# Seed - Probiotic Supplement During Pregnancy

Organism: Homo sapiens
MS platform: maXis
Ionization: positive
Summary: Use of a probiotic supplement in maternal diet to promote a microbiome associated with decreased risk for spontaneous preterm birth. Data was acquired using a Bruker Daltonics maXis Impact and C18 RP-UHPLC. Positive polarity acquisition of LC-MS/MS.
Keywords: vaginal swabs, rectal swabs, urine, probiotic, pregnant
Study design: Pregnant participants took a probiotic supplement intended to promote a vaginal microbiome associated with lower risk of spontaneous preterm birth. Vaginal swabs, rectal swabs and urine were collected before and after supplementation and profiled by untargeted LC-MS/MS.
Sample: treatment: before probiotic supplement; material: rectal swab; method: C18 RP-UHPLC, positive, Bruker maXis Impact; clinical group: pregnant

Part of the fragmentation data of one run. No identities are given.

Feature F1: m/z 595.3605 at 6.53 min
(595.3594, 1.00), (133.0848, 0.02), (592.3528, 0.02), (121.0625, 0.01), (593.3522, 0.01), (592.8507, 0.01), (89.0581, 0.01), (247.2067, 0.01), (165.0889, 0.01), (529.8245, 0.01)

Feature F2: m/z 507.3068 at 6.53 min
(507.3057, 1.00), (504.2977, 0.02), (504.7972, 0.02), (121.0633, 0.02), (133.0874, 0.01), (505.3031, 0.01), (464.2508, 0.01), (375.2017, 0.01), (80.0541, 0.01), (89.0580, 0.01)

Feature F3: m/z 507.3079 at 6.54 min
(507.3075, 1.00), (504.2964, 0.03), (504.8004, 0.02), (133.0847, 0.01), (505.3045, 0.01), (121.0647, 0.01), (463.2554, 0.01), (287.1487, 0.01), (243.1195, 0.01), (271.1523, 0.01)

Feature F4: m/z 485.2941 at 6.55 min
(485.2930, 1.00), (482.7878, 0.04), (482.2850, 0.03), (121.0631, 0.02), (341.3070, 0.02), (199.0906, 0.01), (89.0592, 0.01), (483.2889, 0.01), (133.0850, 0.01), (391.1920, 0.01)

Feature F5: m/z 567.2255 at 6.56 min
(567.2246, 1.00), (445.1862, 0.15), (347.1123, 0.13), (446.1919, 0.04), (348.1134, 0.02), (233.0779, 0.02), (387.1430, 0.01), (563.8643, 0.01), (564.4059, 0.01), (447.1906, 0.01)

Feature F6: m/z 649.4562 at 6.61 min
(649.4562, 1.00), (646.3955, 0.35), (646.8981, 0.27), (647.3997, 0.13), (337.1079, 0.07), (647.8976, 0.04), (338.1074, 0.02), (133.0865, 0.02), (177.1117, 0.01), (351.1639, 0.01)

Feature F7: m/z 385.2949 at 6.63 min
(385.2949, 1.00), (91.0524, 0.01), (339.2214, 0.01)

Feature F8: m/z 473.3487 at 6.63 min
(473.3485, 1.00), (427.3225, 0.02), (449.1693, 0.01), (395.1409, 0.01), (133.0849, 0.01), (431.1556, 0.01), (381.3131, 0.01), (89.0566, 0.01)

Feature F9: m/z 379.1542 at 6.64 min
(379.1564, 1.00), (335.1942, 0.14), (353.2008, 0.11), (341.2003, 0.10), (222.9713, 0.08), (185.0255, 0.07), (371.2077, 0.07), (336.1941, 0.05)

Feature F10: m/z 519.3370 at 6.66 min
(517.3755, 1.00), (519.3364, 0.79), (516.3279, 0.02), (454.1737, 0.02), (472.1853, 0.01), (431.1579, 0.01), (516.8217, 0.01), (395.1347, 0.01), (385.1818, 0.01)

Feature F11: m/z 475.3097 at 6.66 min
(473.3485, 1.00), (475.3092, 0.46), (89.0590, 0.02), (472.2956, 0.01), (449.1665, 0.01), (431.1589, 0.01)

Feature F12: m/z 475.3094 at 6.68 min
(473.3482, 1.00), (475.3096, 0.71), (472.2996, 0.04), (449.1667, 0.03), (472.8015, 0.03), (133.0858, 0.02), (89.0586, 0.01), (413.1469, 0.01), (411.1331, 0.01), (431.1582, 0.01)

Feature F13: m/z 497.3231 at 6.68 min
(497.3222, 1.00), (494.3116, 0.04), (433.1943, 0.03), (415.1867, 0.03), (133.0849, 0.02), (379.1628, 0.02), (397.1798, 0.02), (495.3256, 0.02), (494.8169, 0.01), (102.0665, 0.01)

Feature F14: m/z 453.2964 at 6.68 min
(453.2953, 1.00), (450.2858, 0.06), (89.0592, 0.03), (450.7887, 0.03), (385.1814, 0.01), (102.0654, 0.01), (451.2898, 0.01), (121.0994, 0.01), (386.1900, 0.01), (144.0771, 0.01)

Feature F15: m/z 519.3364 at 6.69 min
(519.3359, 1.00), (517.3749, 0.44), (516.8323, 0.02), (413.1467, 0.02), (395.1349, 0.02), (516.3298, 0.02), (431.1576, 0.01), (133.0835, 0.01), (449.1660, 0.01), (454.1796, 0.01)

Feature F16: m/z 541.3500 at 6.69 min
(541.3500, 1.00), (538.8422, 0.02), (89.0583, 0.02), (538.3392, 0.02), (133.0839, 0.01), (379.1625, 0.01), (433.1906, 0.01), (539.3563, 0.01), (397.1771, 0.01), (353.2008, 0.01)

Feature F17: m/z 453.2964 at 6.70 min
(453.2951, 1.00), (450.2847, 0.07), (450.7869, 0.05), (89.0582, 0.04), (133.0837, 0.02), (385.1832, 0.02), (451.2895, 0.01), (177.1148, 0.01), (71.0835, 0.01), (275.1067, 0.01)

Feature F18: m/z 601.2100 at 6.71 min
(601.2092, 1.00), (381.0964, 0.28), (233.0786, 0.26), (479.1712, 0.09), (382.0992, 0.06), (234.0815, 0.03), (480.1759, 0.02), (163.0740, 0.01), (261.1104, 0.01), (421.1261, 0.01)

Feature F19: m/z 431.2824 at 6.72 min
(429.3215, 1.00), (431.2809, 0.71), (428.7768, 0.08), (428.2713, 0.07), (133.0858, 0.04), (145.1009, 0.02), (89.0586, 0.02), (233.0752, 0.02), (183.1152, 0.02), (157.1005, 0.01)

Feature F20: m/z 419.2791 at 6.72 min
(419.2790, 1.00), (301.1415, 0.13), (293.1364, 0.03), (415.1844, 0.03), (397.1755, 0.03), (379.1644, 0.02), (163.0759, 0.02), (333.1772, 0.01), (335.1884, 0.01), (353.2047, 0.01)

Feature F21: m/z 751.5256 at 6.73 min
(751.5262, 1.00), (749.5079, 0.01), (748.4504, 0.01)

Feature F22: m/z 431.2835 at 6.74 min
(431.2822, 1.00), (429.3218, 0.67), (428.7766, 0.11), (428.2731, 0.06), (233.0717, 0.05), (429.2747, 0.04), (133.0863, 0.03), (207.0537, 0.03), (89.0580, 0.03), (124.0786, 0.02)

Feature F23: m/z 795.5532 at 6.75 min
(795.5527, 1.00)

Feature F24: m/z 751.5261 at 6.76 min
(751.5264, 1.00)

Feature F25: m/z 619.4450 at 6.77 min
(619.4456, 1.00), (540.0107, 0.07), (477.9916, 0.02), (558.0231, 0.02), (393.9740, 0.02), (475.9987, 0.02), (455.9916, 0.01), (617.4283, 0.01), (415.9756, 0.01), (413.9803, 0.01)

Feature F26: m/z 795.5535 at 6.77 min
(795.5530, 1.00)

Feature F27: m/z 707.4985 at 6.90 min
(707.4985, 1.00)

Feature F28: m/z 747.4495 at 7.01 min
(445.2356, 1.00), (446.2387, 0.24), (389.1724, 0.09), (315.0982, 0.05), (447.2407, 0.04), (333.1105, 0.02), (371.1604, 0.02), (390.1777, 0.02), (259.0358, 0.02), (179.0676, 0.01)

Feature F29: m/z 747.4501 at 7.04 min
(445.2354, 1.00), (446.2370, 0.24), (133.0835, 0.11), (389.1794, 0.09), (447.2463, 0.08), (677.4901, 0.06), (177.1122, 0.05), (635.3990, 0.03), (355.2794, 0.03), (744.4233, 0.03)

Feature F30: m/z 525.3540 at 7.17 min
(525.3526, 1.00), (89.0583, 0.03), (133.0846, 0.02), (522.8429, 0.02)
